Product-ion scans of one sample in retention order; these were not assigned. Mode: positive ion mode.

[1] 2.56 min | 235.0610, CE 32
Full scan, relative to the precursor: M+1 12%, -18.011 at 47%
102.0553 4
116.0701 4
116.9638 3
140.9079 2
163.0245 2
186.9769 3
189.0448 4
190.9649 2
202.9659 2
204.9820 2
207.0552 3
216.9935 3
217.0477 2
235.0603 100

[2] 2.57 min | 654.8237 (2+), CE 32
101.0714 5
105.0663 2
106.0497 3
129.1023 48
175.0733 2
181.0592 2
186.1246 6
187.1082 4
193.0818 6
195.1118 3
216.0989 8
240.1330 3
243.1445 4
268.0886 2
303.1314 5
330.1763 6
385.2058 2
558.7928 7
559.2880 7
602.3022 4
602.7989 4
637.3132 4
645.8361 4
646.3196 6
654.8244 100
802.4068 3
901.4713 6
979.4902 2

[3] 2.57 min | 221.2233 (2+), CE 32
55.2508 5
58.0656 17
72.0814 11
80.6763 6
84.0810 45
84.9597 11
85.0760 28
90.9767 14
98.0969 6
104.1071 17
112.1122 100
113.1160 6
129.1395 68
148.9909 8
161.0139 8
161.9617 14
172.9594 6
190.9676 9
193.0033 8
202.9663 7
203.0405 5
206.9647 7
213.2125 10
221.2235 16
304.6985 5
313.3069 30

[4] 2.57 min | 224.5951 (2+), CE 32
207.0325 11
208.0330 18
209.0265 8
210.0122 7
227.0416 100
228.0225 19
229.0040 14

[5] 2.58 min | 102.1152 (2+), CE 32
56.0499 5
56.9649 3
57.0577 5
58.0655 9
60.0448 14
60.0811 6
71.0732 24
71.9520 11
72.0808 11
74.0603 4
84.0808 4
84.9598 100
85.0285 17
85.0887 10
87.0681 11
112.1122 8

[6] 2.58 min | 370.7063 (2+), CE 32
84.0809 15
86.0965 37
87.0553 15
110.0715 100
129.1024 26
132.1022 7
138.0666 5
155.0930 19
166.0864 4
212.0965 7
229.1192 6
246.1460 5
249.0986 14
266.1247 21
296.1529 5
296.6466 10
305.1551 9
305.6534 8
314.1651 18
314.6659 4
347.7033 5
348.1958 8
353.1879 5
361.6992 4
362.1936 12
367.1717 4
370.7062 79
495.2670 6

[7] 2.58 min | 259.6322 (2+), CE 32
70.0653 24
72.0809 34
84.0443 11
85.0285 29
88.0394 32
99.0442 27
102.0551 14
112.0870 15
127.0868 29
130.0503 14
142.0857 15
148.0607 14
152.0706 22
157.1084 8
169.0968 8
170.0807 8
175.1046 12
175.1162 10
187.1079 86
201.0760 11
207.1115 7
239.1510 10
242.1136 17
286.1508 24
287.1361 15
304.1616 100
305.1643 12
403.2298 16

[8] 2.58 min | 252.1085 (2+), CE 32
70.0656 14
82.0648 19
84.0446 100
84.0809 13
85.0287 17
86.0969 20
88.0399 14
102.0557 17
108.0445 22
112.0879 14
116.0714 21
126.0558 13
129.1022 31
130.0502 52
136.0414 14
154.0510 22
175.1198 36
181.0963 36
197.0970 17
199.0948 65
211.0948 42
225.0923 20
225.5937 14
226.1181 15
234.0965 20
252.1080 14
286.1516 82
304.1598 18

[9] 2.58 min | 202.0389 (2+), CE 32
58.0655 4
70.0654 4
72.0808 7
84.0809 4
84.9589 4
91.6119 4
98.9765 4
104.3047 4
112.1124 13
124.0076 9
137.0300 4
142.0182 29
160.0276 6
166.0199 4
173.9757 10
183.9127 16
184.0284 99
184.0655 5
202.0381 100
220.0497 12
232.1129 4

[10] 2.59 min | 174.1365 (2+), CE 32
56.9653 7
81.9448 8
83.9297 6
84.9599 25
98.0965 8
100.9912 21
102.9480 7
112.1125 9
116.9668 6
117.0737 8
117.9658 9
127.9553 9
128.1073 12
128.9858 9
129.0181 6
131.9824 10
132.9566 6
145.9662 18
145.9980 8
146.9961 12
155.9826 7
159.0139 11
159.9837 6
160.0141 100
161.0108 19
163.9780 8
165.0062 20
177.9565 12

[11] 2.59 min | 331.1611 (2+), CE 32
70.0292 41
70.0658 14
72.0809 83
84.0444 71
84.0812 33
88.0404 16
101.0718 14
102.0553 35
110.0720 12
129.1018 100
130.0499 14
134.0449 16
145.0616 18
148.0612 14
173.0574 16
183.1143 55
226.1186 49
239.1516 22
240.1363 29
244.1332 12
262.1409 24
367.2056 15
372.1928 15
373.1763 34
397.1841 13
415.1909 13
496.2565 15
546.2856 15

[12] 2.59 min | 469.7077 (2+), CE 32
110.0716 80
110.1429 37
161.2996 39
202.6702 37
215.8721 44
302.7849 48
461.1975 39
469.7082 100

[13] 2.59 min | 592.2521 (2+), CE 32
129.1025 100
153.2665 67
226.9841 75
358.3903 73
368.3573 71
758.7392 83

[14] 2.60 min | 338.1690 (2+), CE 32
72.0809 58
84.0445 71
84.0809 32
88.0393 12
101.0709 28
102.0554 27
129.0659 9
129.1024 100
130.0863 34
139.0497 8
147.1132 51
157.0975 17
176.0664 11
181.0610 38
199.0722 23
226.1178 13
227.0656 29
239.1504 10
240.1352 16
257.1602 32
258.1450 91
259.1461 8
275.1715 33
355.1616 38
356.1649 8
383.1563 11
414.2381 10
431.2629 30

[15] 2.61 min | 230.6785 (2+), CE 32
58.0656 11
69.0336 7
72.0811 7
84.0808 16
84.9600 8
85.0760 35
86.0965 57
98.0964 33
99.0441 22
112.1121 100
113.1152 6
117.0549 38
128.1075 17
129.1388 59
132.0671 17
132.1020 86
136.9048 13
170.1184 9
170.9149 8
185.9085 7
188.9256 7
203.8216 7
212.1293 17
213.2072 16
222.1645 20
230.6791 19
248.1514 6
403.2979 7

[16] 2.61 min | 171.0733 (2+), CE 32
61.0110 5
72.0444 18
78.9499 11
83.0856 7
89.0711 37
90.0381 11
100.0753 5
104.9477 7
106.9640 9
110.9567 4
111.0070 5
114.9709 11
128.9866 12
129.9842 4
130.9814 10
136.0619 74
139.0035 15
143.0020 8
144.9975 7
148.0342 4
155.0017 4
157.0177 100
157.0455 6
157.9884 8
158.0169 18
162.5594 11
189.0002 8
236.0794 5

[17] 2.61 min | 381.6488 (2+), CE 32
60.0444 14
70.0283 6
70.0653 100
71.0676 5
76.0393 8
84.0442 9
86.0965 11
88.0394 20
110.0714 52
115.0491 5
129.1019 8
132.1022 18
133.0618 32
139.0861 6
145.0605 5
155.0919 9
157.0983 5
163.0718 11
185.0925 6
227.0650 11
238.0837 6
242.1131 10
244.0934 30
260.1241 15
301.1116 8
321.1317 6
325.1549 14
503.1706 10

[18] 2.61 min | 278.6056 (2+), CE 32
72.0810 6
86.0963 7
88.0398 5
102.0552 5
132.1020 5
149.0238 15
156.5719 11
165.5759 24
174.5807 15
184.0693 10
185.1035 6
193.0737 8
205.0788 54
205.5798 11
205.9854 5
214.0846 100
214.1332 5
214.5845 15
221.0929 7
223.0898 32
223.5919 7
232.1448 19
255.6021 5
260.1404 28
261.8939 10
269.5998 15
270.0950 6
278.6056 35

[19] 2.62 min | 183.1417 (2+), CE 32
58.0653 12
69.0337 28
72.0808 63
83.0485 12
84.0444 43
84.0803 12
85.0283 14
98.0959 16
104.9639 12
105.0338 13
105.9357 26
106.9352 11
111.0434 10
112.1125 35
120.0525 17
124.0475 26
129.0547 10
129.1377 18
132.9574 18
136.0755 12
137.0788 100
138.0919 38
148.0447 20
149.9617 10
150.9644 42
155.1198 12
166.0553 79
201.9237 14

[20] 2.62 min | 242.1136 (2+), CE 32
55.0547 12
70.0654 19
72.0809 22
84.0445 22
98.0234 9
102.0549 14
110.0230 12
112.0867 16
119.5683 6
130.0498 25
148.0600 14
152.0705 40
157.1081 7
159.5817 10
165.9016 6
168.5871 9
183.9123 100
196.9204 13
201.9230 26
203.9380 8
209.1032 7
214.9338 7
219.1103 9
227.9395 33
229.9180 10
239.1482 6
286.1512 17
304.1618 18

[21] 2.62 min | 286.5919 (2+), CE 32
60.0559 13
70.0653 100
72.0808 10
84.0443 29
98.0601 10
102.0551 28
112.0870 59
130.0501 9
140.0824 20
157.1084 70
185.1041 8
190.5539 8
204.5512 8
213.5600 11
222.0712 18
227.1028 35
229.0787 13
234.0724 17
234.5876 29
235.0866 8
258.1584 8
263.5874 11
268.1418 21
269.1305 8
277.5865 17
278.0853 9
286.5925 61
425.1216 11

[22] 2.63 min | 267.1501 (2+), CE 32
60.0446 4
72.0808 4
84.0448 3
84.0809 15
86.0967 12
88.0401 3
106.0499 16
129.1026 59
136.0377 4
136.0618 100
141.0658 6
184.1072 4
187.0732 5
198.1223 5
209.0933 9
226.1195 23
244.1293 26
248.9867 8
267.1488 7
285.0236 3
329.2177 3
339.2037 9
347.2264 8
357.2141 17
428.2469 4
444.2534 3
462.2551 18
463.2614 3

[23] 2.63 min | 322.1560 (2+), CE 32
70.0652 20
72.0809 31
84.0445 65
102.0551 55
112.0871 19
115.0868 11
130.0502 28
138.0919 6
148.0605 18
157.1086 19
183.1130 100
184.1151 9
211.1081 14
234.6314 7
241.0822 7
248.6286 8
267.1450 6
290.1473 8
304.1454 10
367.2086 32
369.1888 7
397.1825 30
398.1882 6
415.1926 12
433.2031 9
468.2562 20
496.2530 31
497.2551 7

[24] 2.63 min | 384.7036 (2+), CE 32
83.0604 4
84.0445 11
84.0809 12
86.0966 18
101.0714 6
110.0715 100
111.0742 3
129.1023 22
130.0501 27
138.0659 4
147.0766 32
155.0927 15
195.1132 3
226.1202 4
248.1140 4
249.0959 7
266.1251 10
297.6699 3
302.6635 5
363.1440 4
367.1903 6
376.1887 3
381.1519 5
384.7040 75
503.2834 4
509.2455 4

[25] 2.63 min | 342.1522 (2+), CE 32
70.0648 20
72.0809 18
84.0446 11
93.4163 4
102.0550 14
112.0869 22
115.0868 17
140.0819 6
183.1128 41
201.1233 33
211.1077 9
225.9551 5
237.5034 4
239.1497 12
241.0824 6
241.1312 12
259.0940 11
269.1262 7
287.1375 8
342.1530 79
350.1849 7
385.2173 6
403.2234 8
416.1791 13
532.2694 29
643.3087 7
661.3137 100
662.3151 32

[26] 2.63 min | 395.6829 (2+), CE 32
70.0289 10
72.0809 69
84.0445 58
84.0808 41
88.0390 8
101.0711 19
102.0548 21
110.0713 16
129.1024 100
134.0454 21
170.0419 11
181.0609 14
226.1203 7
227.0676 12
239.1515 20
240.1346 37
249.0484 12
262.1411 37
267.0591 39
284.0896 14
337.1526 23
355.1618 63
356.1580 8
372.1896 16
373.1731 48
374.1787 7
383.1580 12
390.1983 21

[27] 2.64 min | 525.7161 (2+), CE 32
83.0598 4
84.0445 5
84.0803 5
110.0714 100
129.1031 3
138.0666 6
143.8435 3
164.1191 11
176.1447 3
209.1405 29
237.1351 14
253.0951 7
262.1027 4
381.1730 5
452.6773 9
525.7123 45
652.2614 4
720.8060 4
814.2781 10
913.3588 5
948.6696 3

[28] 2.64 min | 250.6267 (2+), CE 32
70.0650 29
72.0808 82
84.0444 23
84.9590 15
86.0962 59
102.0547 27
110.0714 23
112.0870 23
123.0452 21
127.0877 17
130.0495 19
141.1030 19
144.0998 17
152.0706 19
156.0757 25
165.0560 16
186.0222 18
187.1073 29
205.0150 100
206.9802 42
216.1226 20
218.9856 15
223.0276 63
232.0745 22
235.9530 23
236.9930 18
286.1519 57
304.1580 18

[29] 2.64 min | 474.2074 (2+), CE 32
70.0654 24
84.0444 13
84.0808 18
88.0393 43
98.0244 10
110.0716 12
115.0503 10
129.1024 54
133.0605 100
157.0979 8
185.0923 12
186.1244 27
204.1345 11
209.0576 11
226.0835 16
227.0676 24
244.0937 44
261.1581 12
370.2157 11
381.1086 8
445.2402 31
445.6395 9
456.6915 11
465.6937 16
474.2082 20
532.2732 18
704.3241 52
705.3192 12

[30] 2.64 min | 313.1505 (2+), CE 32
70.0651 27
72.0808 37
84.0445 50
91.0541 19
102.0555 16
112.0867 15
115.0867 6
130.0497 14
138.0918 7
140.0818 6
149.0244 10
155.1183 6
157.1091 26
183.1128 100
184.1157 10
211.1091 9
241.0843 8
248.6299 7
267.1472 7
281.0505 16
283.0333 7
299.0614 76
367.2059 15
369.1872 12
397.1824 35
398.1828 7
415.1954 15
496.2503 11

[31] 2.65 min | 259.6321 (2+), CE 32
70.0653 19
72.0808 35
77.5882 9
84.0447 14
85.0285 23
88.0393 29
89.3852 7
99.0910 12
102.0544 13
112.0871 11
115.0875 8
127.0873 31
130.0503 12
142.0868 9
148.0612 11
152.0724 16
175.1052 14
187.1080 97
218.0111 8
242.1148 13
286.1520 19
287.1356 15
304.1617 100
305.1628 12
356.0295 8
403.2342 13

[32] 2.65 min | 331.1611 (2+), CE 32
70.0657 19
72.0810 27
84.0445 74
102.0551 68
112.0870 17
115.0868 11
130.0508 24
148.0607 19
157.1086 17
183.1132 100
184.1134 10
201.1227 9
211.1080 14
234.6317 9
241.0821 7
248.6310 8
267.1443 10
290.1490 7
304.1442 14
339.2160 7
367.2108 33
369.1897 7
397.1821 29
415.1927 14
433.2034 18
468.2525 20
496.2559 35
497.2547 7

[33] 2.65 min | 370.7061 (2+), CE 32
84.0811 17
85.0763 11
86.0966 34
87.0556 13
110.0714 100
129.1021 23
132.1022 6
138.0675 6
155.0932 17
212.0973 5
216.0887 22
249.0996 13
266.1252 21
287.1622 29
296.1528 8
296.6473 11
305.1485 9
305.6587 7
314.1638 19
340.1908 6
347.7018 6
348.2048 6
353.1887 12
362.1956 8
370.7052 85
385.3593 5
444.8025 6
495.2568 7

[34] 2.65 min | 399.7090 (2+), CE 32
84.0446 15
84.0811 14
101.0707 4
102.0551 7
110.0714 100
129.1025 30
130.0500 20
138.0664 3
143.1179 4
147.0767 21
167.0923 7
195.0856 25
198.1232 3
216.1340 10
241.0824 6
258.1097 5
290.1601 9
308.1740 7
317.6693 4
377.1909 4
390.7031 4
399.7088 99
491.2446 3
515.2811 3
661.3453 4

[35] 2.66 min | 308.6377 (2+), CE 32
70.0291 23
70.0652 100
74.0235 7
84.0810 54
88.0389 11
112.1125 14
116.0707 63
128.0706 13
129.1383 16
130.0867 52
147.1139 6
210.1124 18
213.1227 9
218.8671 14
225.1244 28
251.5995 22
252.0985 8
255.1174 7
258.8616 10
272.1346 10
273.0770 8
273.1428 17
291.0882 15
291.1545 75
386.2118 10
387.1637 21
501.2042 24
502.2010 24

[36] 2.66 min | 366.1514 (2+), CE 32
70.0288 22
70.0653 100
84.0810 39
88.0395 47
101.7642 8
112.1120 44
116.0705 70
127.1242 15
129.1389 57
130.1423 13
138.0555 22
168.0652 11
185.0563 18
227.2245 18
228.2272 13
239.2254 10
240.2275 9
272.1358 8
329.2584 13
330.2569 12
347.2631 8
348.2709 9
386.2129 10
387.1678 10
501.2353 12
502.2006 12
616.2570 12
617.2215 13

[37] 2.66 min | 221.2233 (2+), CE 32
58.0653 12
72.0809 7
84.0809 40
84.9597 5
85.0760 27
90.9766 8
98.0969 6
104.1073 7
110.0711 7
112.1123 100
127.1229 5
129.1388 53
130.9798 4
155.1533 6
161.0148 6
161.9611 8
172.9581 4
190.9685 6
202.9709 6
212.7088 7
213.0991 9
213.2073 6
221.2236 10
229.2387 6
239.0928 6
296.2800 4
302.7967 4
313.3084 23

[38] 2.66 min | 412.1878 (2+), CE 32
66.4615 14
70.0289 32
72.0809 100
84.0454 33
84.0809 36
101.0718 16
110.0716 58
129.1023 55
145.0631 16
173.0556 18
190.9792 15
226.1195 48
244.1327 15
283.0279 17
301.0337 23
302.7734 18
322.3343 16
403.1798 29
430.0732 27

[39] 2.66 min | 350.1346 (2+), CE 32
56.0501 10
74.0601 18
84.0445 100
84.0811 49
88.0398 8
101.0708 8
102.0555 27
110.0719 87
114.0557 11
129.1026 39
130.0500 22
148.0614 10
159.0764 13
167.0927 9
181.0616 10
195.0878 18
203.1021 12
221.0994 13
231.0983 8
249.0975 9
276.6058 7
283.1289 8
309.7920 7
330.1417 8
335.8192 13
350.1359 16
359.6660 8
404.7094 9

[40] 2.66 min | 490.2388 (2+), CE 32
84.0451 64
84.0810 86
106.0499 57
108.1835 37
110.0717 100
119.0816 75
129.1026 59
156.0762 35
193.0824 83
230.1137 68
302.8023 33
490.2418 79

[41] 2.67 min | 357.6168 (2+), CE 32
67.0339 17
70.0653 17
84.0449 22
84.0811 27
112.1121 22
127.0870 28
143.6034 16
148.7749 19
155.0810 23
205.4087 18
229.1726 18
310.9832 25
324.9982 23
343.0083 100

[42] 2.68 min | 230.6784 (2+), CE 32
69.0337 11
84.0808 16
84.9586 12
85.0281 13
85.0758 31
86.0964 75
98.0964 51
99.0438 23
112.1123 100
117.0545 34
128.1068 37
129.1387 54
132.1020 67
136.9039 28
158.1185 12
164.9003 10
170.1175 12
170.9146 14
183.9131 10
185.9068 14
188.9251 18
196.0589 12
203.8209 14
212.1281 30
213.2079 17
216.9186 14
222.1644 12
230.6781 11

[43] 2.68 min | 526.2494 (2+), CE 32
84.0445 11
84.0809 9
101.0710 8
110.0715 33
129.1025 11
159.0757 4
181.0618 3
195.0879 5
197.1037 3
221.1038 3
227.0655 7
244.0937 3
284.6681 7
342.2242 3
355.1239 4
404.7096 4
430.1994 4
431.2717 12
481.7260 8
482.2225 3
490.7296 4
494.7185 3
503.7257 27
504.2296 7
517.2431 4
517.7333 6
526.2497 100
568.3264 7

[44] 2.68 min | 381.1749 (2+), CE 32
58.0656 19
60.0447 38
70.0287 15
70.0652 53
84.0444 31
86.0603 29
87.0553 24
102.0554 15
112.0874 14
113.0712 24
116.0712 27
131.0818 22
141.0658 47
158.0930 26
175.1197 86
183.0752 37
200.1039 56
228.0975 74
304.1612 92
329.1467 37
357.6583 56
363.6507 26
372.1725 34
372.6621 100
373.1631 30
381.1759 76
433.2056 28
534.2547 76

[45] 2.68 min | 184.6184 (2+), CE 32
55.0544 10
72.0809 76
86.0966 5
110.0713 27
130.9829 4
144.9982 9
148.0394 20
156.0770 99
157.0787 5
166.0498 100
167.0543 9
170.9984 5
251.1489 10
269.1601 13

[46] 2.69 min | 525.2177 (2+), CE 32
84.0444 5
84.0807 15
110.0716 32
114.0554 3
129.1024 17
159.0765 19
167.0929 7
195.0876 12
266.1617 4
270.1086 7
276.1563 8
314.1388 5
350.6621 4
424.1876 4
429.6958 9
430.1959 5
432.6988 3
470.2335 4
494.2168 9
494.7148 6
503.2231 100
503.7234 42
525.2185 12
607.2946 3

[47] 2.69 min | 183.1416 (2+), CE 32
58.0653 5
69.0339 13
72.9377 5
83.0497 4
84.0810 6
85.0282 5
98.0970 9
99.0450 4
104.9640 7
105.0341 8
105.9353 10
106.9356 4
111.0447 5
112.1121 13
118.9416 5
120.0530 5
123.0437 5
124.0478 9
129.0547 4
129.1394 11
132.9592 9
136.0759 6
137.0790 32
148.0403 19
149.9621 4
150.9650 18
166.0508 100
169.8954 5

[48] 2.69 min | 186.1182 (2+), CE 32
72.0810 12
80.9449 19
84.0444 29
84.9597 8
97.0276 7
98.5938 7
112.1122 9
116.9658 16
126.0551 100
130.9819 8
131.9543 6
138.0553 15
144.0007 8
144.0655 16
144.9592 5
144.9977 14
153.9873 7
154.9828 15
156.0779 7
156.1502 12
158.0147 6
159.9840 15
163.1159 8
168.0618 16
171.9966 30
172.9921 78
203.9395 27
216.0852 8

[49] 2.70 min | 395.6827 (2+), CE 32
72.0808 60
84.0444 48
84.0808 29
88.0395 9
101.0710 16
102.0551 22
129.1023 100
134.0446 17
157.0963 7
181.0608 21
199.0708 10
222.1229 7
226.1176 8
227.0657 18
239.1503 23
240.1339 35
245.1155 6
262.1395 41
284.0887 10
337.1498 32
355.1613 58
356.1646 7
372.1882 20
373.1729 50
374.1741 6
383.1578 14
390.1985 26
546.2860 7

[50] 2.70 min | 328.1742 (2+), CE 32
84.0444 30
84.0808 15
86.0963 7
102.0550 15
110.0714 41
129.1023 38
156.0770 68
157.0786 4
167.0820 4
190.6188 5
195.0775 4
199.1324 4
213.0863 4
240.1353 4
241.0835 3
254.6470 5
269.1607 9
296.1685 6
296.6687 3
310.1644 5
310.6581 6
319.1686 100
319.6696 31
328.1748 4
397.2531 4
482.2555 4

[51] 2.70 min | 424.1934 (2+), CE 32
72.0809 37
84.0445 27
84.0809 22
96.0444 10
101.0712 13
102.0551 36
124.0393 21
129.1024 60
134.0455 10
141.0660 73
159.0766 100
173.0565 7
187.0714 55
226.1194 9
239.1509 16
240.1343 22
244.1308 7
245.1166 6
262.1393 26
272.1240 8
331.1614 8
355.1626 10
372.1877 11
373.1714 16
390.1954 11
546.2809 7
661.3159 36
662.3173 9

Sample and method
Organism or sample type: Homo sapiens
MS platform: Thermo Q Exactive HF-X Orbitrap
Study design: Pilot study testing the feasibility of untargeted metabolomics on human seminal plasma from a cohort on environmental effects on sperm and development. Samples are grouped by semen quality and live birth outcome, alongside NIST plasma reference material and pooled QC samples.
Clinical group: low semen quality
Material: seminal plasma
Birth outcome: Not-live birth
Run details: seminal quality: LSQ
Title: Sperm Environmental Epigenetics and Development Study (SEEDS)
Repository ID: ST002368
